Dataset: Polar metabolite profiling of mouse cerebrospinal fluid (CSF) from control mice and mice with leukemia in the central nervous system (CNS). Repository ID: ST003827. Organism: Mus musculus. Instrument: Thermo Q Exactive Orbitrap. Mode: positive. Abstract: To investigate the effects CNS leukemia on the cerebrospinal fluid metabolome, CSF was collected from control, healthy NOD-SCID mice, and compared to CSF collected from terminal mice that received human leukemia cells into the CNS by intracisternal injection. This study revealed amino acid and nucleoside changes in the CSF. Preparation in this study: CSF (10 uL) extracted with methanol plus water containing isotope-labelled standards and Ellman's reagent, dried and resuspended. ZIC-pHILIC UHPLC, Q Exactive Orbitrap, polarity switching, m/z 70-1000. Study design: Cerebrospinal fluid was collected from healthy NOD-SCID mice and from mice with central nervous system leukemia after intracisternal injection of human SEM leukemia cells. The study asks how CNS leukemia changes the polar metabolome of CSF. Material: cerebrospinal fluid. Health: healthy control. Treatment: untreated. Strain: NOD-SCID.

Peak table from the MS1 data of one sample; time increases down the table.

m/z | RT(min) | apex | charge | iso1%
236.076 | 9.31 | 2.0e6 | - | -
190.118 | 9.31 | 1.9e6 | - | -
227.102 | 9.31 | 1.9e6 | - | -
130.056 | 9.31 | 1.9e6 | - | -
130.010 | 9.31 | 1.8e6 | - | -
377.071 | 9.31 | 1.6e6 | - | -
330.081 | 9.31 | 1.1e6 | - | -
147.096 | 9.31 | 5.8e5 | - | -
135.055 | 9.31 | 5.6e5 | - | -
190.097 | 9.31 | 5.4e5 | - | -
450.182 | 9.31 | 5.2e5 | - | -
325.460 | 9.31 | 5.0e5 | - | -
126.102 | 9.31 | 4.6e5 | - | -
397.256 | 9.31 | 4.0e5 | - | -
210.072 | 9.31 | 3.9e5 | - | -
206.065 | 9.31 | 3.1e5 | - | -
75.093 | 9.31 | 2.3e5 | - | -
215.102 | 9.34 | 1.8e6 | - | -
128.070 | 9.34 | 1.2e6 | - | -
107.060 | 9.34 | 1.1e6 | - | -
201.050 | 9.34 | 1.1e6 | - | -
219.061 | 9.34 | 1.0e6 | - | -
304.113 | 9.34 | 1.0e6 | - | -
72.044 | 9.34 | 4.1e5 | - | -
231.133 | 9.34 | 3.5e5 | - | -
112.087 | 9.34 | 3.1e5 | - | -
274.102 | 9.34 | 2.6e5 | - | -
368.743 | 9.34 | 2.3e5 | - | -
149.071 | 9.37 | 2.2e6 | - | -
108.044 | 9.37 | 7.0e5 | - | -
127.086 | 9.37 | 5.1e5 | - | -
267.090 | 9.37 | 3.6e5 | - | -
279.185 | 9.37 | 3.1e5 | - | -
258.096 | 9.37 | 2.4e5 | - | -
106.050 | 9.39 | 1.8e6 | - | -
302.086 | 9.39 | 8.6e5 | - | -
100.112 | 9.39 | 8.0e5 | - | -
167.048 | 9.39 | 5.9e5 | - | -
145.170 | 9.39 | 4.6e5 | - | -
245.065 | 9.39 | 4.0e5 | - | -
210.076 | 9.39 | 2.6e5 | - | -
252.086 | 9.39 | 2.6e5 | - | -
142.050 | 9.42 | 2.2e6 | - | -
170.044 | 9.42 | 1.0e6 | - | -
265.131 | 9.42 | 4.9e5 | - | -
179.137 | 9.42 | 2.8e5 | - | -
176.103 | 9.45 | 2.2e6 | - | -
133.060 | 9.45 | 1.1e6 | - | -
319.149 | 9.45 | 7.5e5 | - | -
165.066 | 9.45 | 6.0e5 | - | -
287.086 | 9.45 | 4.6e5 | - | -
370.133 | 9.45 | 4.6e5 | - | -
112.112 | 9.45 | 4.4e5 | - | -
274.175 | 9.45 | 3.4e5 | - | -
298.091 | 9.45 | 3.2e5 | - | -
442.097 | 9.45 | 2.5e5 | - | -
287.123 | 9.45 | 2.3e5 | - | -
360.212 | 9.45 | 2.1e5 | - | -
363.091 | 9.47 | 2.2e6 | - | -
96.044 | 9.47 | 1.2e6 | - | -
342.102 | 9.47 | 8.8e5 | - | -
219.133 | 9.47 | 7.4e5 | - | -
187.071 | 9.47 | 6.5e5 | - | -
124.087 | 9.47 | 6.4e5 | - | -
223.092 | 9.47 | 5.3e5 | - | -
408.149 | 9.47 | 4.1e5 | - | -
444.112 | 9.47 | 3.4e5 | - | -
446.186 | 9.47 | 3.1e5 | - | -
208.060 | 9.47 | 3.1e5 | - | -
145.049 | 9.50 | 6.6e5 | - | -
127.039 | 9.53 | 8.4e5 | - | -
370.145 | 9.53 | 6.2e5 | - | -
140.070 | 9.53 | 4.8e5 | - | -
162.083 | 9.53 | 4.1e5 | - | -
162.067 | 9.53 | 3.9e5 | - | -
261.186 | 9.53 | 3.6e5 | - | -
343.233 | 9.53 | 3.6e5 | - | -
227.066 | 9.53 | 3.3e5 | - | -
337.134 | 9.53 | 2.5e5 | - | -
136.097 | 9.55 | 2.1e6 | - | -
245.076 | 9.55 | 1.5e6 | - | -
139.086 | 9.55 | 8.6e5 | - | -
277.055 | 9.55 | 6.2e5 | - | -
115.039 | 9.55 | 5.6e5 | - | -
285.069 | 9.55 | 4.3e5 | - | -
327.070 | 9.55 | 4.1e5 | - | -
228.050 | 9.55 | 3.9e5 | - | -
199.071 | 9.55 | 3.2e5 | - | -
157.097 | 9.55 | 2.9e5 | - | -
248.123 | 9.55 | 2.5e5 | - | -
468.133 | 9.55 | 2.5e5 | - | -
396.149 | 9.55 | 2.2e5 | - | -
206.092 | 9.55 | 2.1e5 | - | -
347.071 | 9.58 | 2.1e6 | 1 | 17
257.076 | 9.58 | 1.6e6 | 1 | 13
393.102 | 9.58 | 1.3e6 | - | -
233.076 | 9.58 | 1.2e6 | - | -
236.123 | 9.58 | 7.6e5 | - | -
247.044 | 9.58 | 5.3e5 | - | -
403.084 | 9.58 | 5.1e5 | - | -
